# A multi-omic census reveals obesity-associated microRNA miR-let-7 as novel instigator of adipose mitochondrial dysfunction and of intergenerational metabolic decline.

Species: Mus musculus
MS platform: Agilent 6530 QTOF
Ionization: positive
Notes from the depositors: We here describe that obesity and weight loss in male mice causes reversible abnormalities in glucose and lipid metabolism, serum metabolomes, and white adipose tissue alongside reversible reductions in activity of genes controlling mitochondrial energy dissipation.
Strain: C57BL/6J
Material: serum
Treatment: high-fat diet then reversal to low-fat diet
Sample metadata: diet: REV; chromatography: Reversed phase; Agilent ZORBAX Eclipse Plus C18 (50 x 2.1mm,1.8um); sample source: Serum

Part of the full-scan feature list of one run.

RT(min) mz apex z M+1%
2.89 83.061 1.6e3 - -
2.89 223.107 8.6e2 - -
2.89 441.299 7.2e2 - -
2.90 203.048 1.4e3 - -
2.90 249.120 9.0e2 - -
2.91 203.011 1.8e3 - -
2.91 181.986 9.0e2 - -
2.91 140.963 8.2e2 - -
2.91 252.998 7.8e2 - -
2.91 204.120 7.5e2 - -
2.92 227.996 3.2e3 - -
2.92 87.044 2.1e3 - -
2.92 224.127 1.5e3 - -
2.92 223.990 1.5e3 - -
2.92 159.004 1.2e3 - -
2.92 123.056 7.1e2 - -
2.93 201.073 2.7e3 - -
2.93 146.077 9.0e2 - -
2.94 99.044 1.4e3 - -
2.94 184.988 8.0e2 - -
2.94 149.986 7.4e2 - -
2.95 245.150 1.1e3 - -
2.95 186.077 8.9e2 - -
2.95 152.025 8.1e2 - -
2.97 194.120 6.9e2 - -
2.98 101.076 1.1e3 - -
2.98 178.122 1.1e3 - -
2.98 419.315 7.1e2 - -
2.98 207.986 1.1e3 - -
2.98 184.983 9.8e2 - -
2.99 183.985 9.5e2 - -
2.99 131.929 9.2e2 - -
3.00 279.135 1.2e3 - -
3.00 140.961 1.1e3 - -
3.01 286.086 1.6e3 - -
3.02 81.521 3.8e3 - -
3.02 194.116 9.2e2 - -
3.03 228.045 7.8e2 - -
3.03 307.065 3.1e3 - -
3.03 136.050 2.5e3 - -
3.03 110.011 1.4e3 - -
3.03 124.087 1.2e3 - -
3.03 348.162 8.0e2 - -
3.04 145.048 2.1e3 - -
3.04 59.061 7.2e2 - -
3.04 211.999 1.2e3 - -
3.05 419.313 9.3e2 - -
3.06 245.151 8.1e2 - -
3.07 253.027 1.3e3 - -
3.07 340.158 1.2e3 - -
3.07 110.013 1.1e3 - -
3.07 142.961 1.3e3 - -
3.07 142.053 7.7e2 - -
3.07 186.077 7.0e2 - -
3.07 123.055 6.9e2 - -
3.08 97.969 2.9e3 - -
3.08 159.967 9.7e2 - -
3.08 257.969 9.0e2 - -
3.08 183.989 7.9e2 - -
3.09 158.962 3.6e3 - -
3.09 245.147 8.5e2 - -
3.10 197.997 8.7e2 - -
3.11 72.937 7.0e2 - -
3.11 924.015 1.6e3 - -
3.12 154.967 1.5e3 - -
3.12 146.072 1.2e3 - -
3.12 186.074 9.6e2 - -
3.13 184.985 1.2e3 - -
3.14 142.055 7.1e2 - -
3.15 167.013 2.0e3 - -
3.15 180.991 1.2e3 - -
3.15 96.962 1.0e3 - -
3.15 195.994 1.5e3 - -
3.16 90.507 1.2e3 - -
3.16 84.963 1.1e3 - -
3.17 123.055 7.4e2 - -
3.18 130.966 9.2e2 - -
3.19 159.002 1.2e3 - -
3.19 176.128 1.0e3 - -
3.19 207.988 7.8e2 - -
3.19 101.078 1.0e3 - -
3.19 183.986 9.1e2 - -
3.19 419.318 8.6e2 - -
3.20 113.963 8.4e2 - -
3.21 124.086 1.1e3 - -
3.21 959.963 1.0e3 - -
3.21 441.295 7.3e2 - -
3.21 143.994 6.9e2 - -
3.21 234.029 7.0e2 - -
3.23 83.061 1.4e3 - -
3.23 139.964 1.1e3 - -
3.23 149.986 8.9e2 - -
3.23 127.038 7.0e2 - -
3.23 200.996 7.0e2 - -
3.25 152.026 8.7e2 - -
3.25 102.126 8.6e2 - -
3.26 181.987 9.6e2 - -
3.26 257.966 7.3e2 - -
3.27 139.966 1.3e3 - -
3.27 151.038 1.2e3 - -
3.27 263.080 6.8e2 - -
3.29 655.170 1.8e3 1 35
3.29 126.055 1.1e3 - -
3.29 151.033 9.6e2 - -
3.30 170.081 2.0e3 - -
3.30 145.058 1.9e3 - -
3.30 116.071 9.8e2 - -
3.30 123.056 7.7e2 - -
3.30 116.976 1.5e3 - -
3.30 183.989 9.9e2 - -
3.31 166.047 2.6e3 - -
3.31 69.034 2.2e3 - -
3.31 224.128 1.6e3 - -
3.31 98.986 1.2e3 - -
3.31 180.990 9.7e2 - -
3.31 159.968 1.1e3 - -
3.32 130.045 1.1e3 - -
3.32 257.970 9.4e2 - -
3.33 90.008 1.3e3 - -
3.33 142.961 1.2e3 - -
3.33 186.074 9.3e2 - -
3.34 159.002 1.3e3 - -
3.34 152.023 7.3e2 - -
3.35 245.150 1.4e3 - -
3.35 210.097 1.3e3 - -
3.35 298.117 9.6e2 - -
3.35 203.056 8.6e2 - -
3.35 110.013 1.4e3 - -
3.35 207.986 1.3e3 - -
3.35 223.994 1.1e3 - -
3.35 131.930 8.7e2 - -
3.35 339.158 7.6e2 - -
3.36 139.964 1.1e3 - -
3.36 321.099 7.3e2 - -
3.36 437.177 6.8e2 - -
3.36 320.097 3.8e3 1 19
3.36 60.046 2.0e3 - -
3.36 336.070 1.7e3 - -
3.36 192.066 1.4e3 - -
3.36 109.076 1.1e3 - -
3.36 61.040 1.0e3 - -
3.36 109.943 8.7e2 - -
3.36 59.058 7.2e2 - -
3.37 156.045 1.5e3 - -
3.37 192.068 1.5e3 - -
3.37 90.508 1.2e3 - -
3.37 371.194 1.2e3 - -
3.37 130.966 8.7e2 - -
3.37 257.967 8.0e2 - -
3.37 86.096 7.7e2 - -
3.37 124.087 1.0e3 - -
3.37 173.080 8.4e2 - -
3.38 145.048 1.6e3 - -
3.38 102.128 9.6e2 - -
3.39 128.069 1.0e3 - -
3.39 130.046 8.7e2 - -
3.39 113.963 8.3e2 - -
3.39 91.505 8.1e2 - -
3.39 181.987 7.5e2 - -
3.40 154.968 1.2e3 - -
3.40 101.076 1.5e3 - -
3.41 924.016 1.5e3 - -
3.41 138.964 6.9e2 - -
3.41 367.150 3.3e3 1 24
3.41 146.079 1.8e3 - -
3.41 110.010 1.4e3 - -
3.41 203.057 6.9e2 - -
3.42 156.043 2.3e3 - -
3.42 143.958 7.5e2 - -
3.42 175.100 7.1e2 - -
3.43 173.077 1.2e3 - -
3.44 151.035 1.0e3 - -
3.44 68.995 9.6e2 - -
3.44 195.123 9.0e2 - -
3.44 184.986 8.8e2 - -
3.44 217.105 7.7e2 - -
3.45 223.989 1.3e3 - -
3.45 207.987 8.2e2 - -
3.45 103.039 7.6e2 - -
3.45 194.118 2.6e3 - -
3.45 140.962 9.2e2 - -
3.45 139.049 7.8e2 - -
3.46 81.938 1.4e3 - -
3.46 100.157 9.6e2 - -
3.46 183.986 8.8e2 - -
3.46 505.225 3.1e3 1 27
3.46 89.008 7.9e2 - -
3.47 392.168 1.6e3 - -
3.47 123.051 7.8e2 - -
3.47 186.077 7.7e2 - -
3.47 207.983 7.6e2 - -
3.48 197.999 8.0e2 - -
3.49 385.084 2.2e3 - -
3.49 265.818 2.1e3 - -
3.49 534.190 1.7e3 - -
3.49 520.201 1.1e3 - -
3.49 250.040 1.1e3 - -
3.49 119.075 1.0e3 - -
3.49 148.075 9.9e2 - -
3.49 594.127 9.1e2 - -
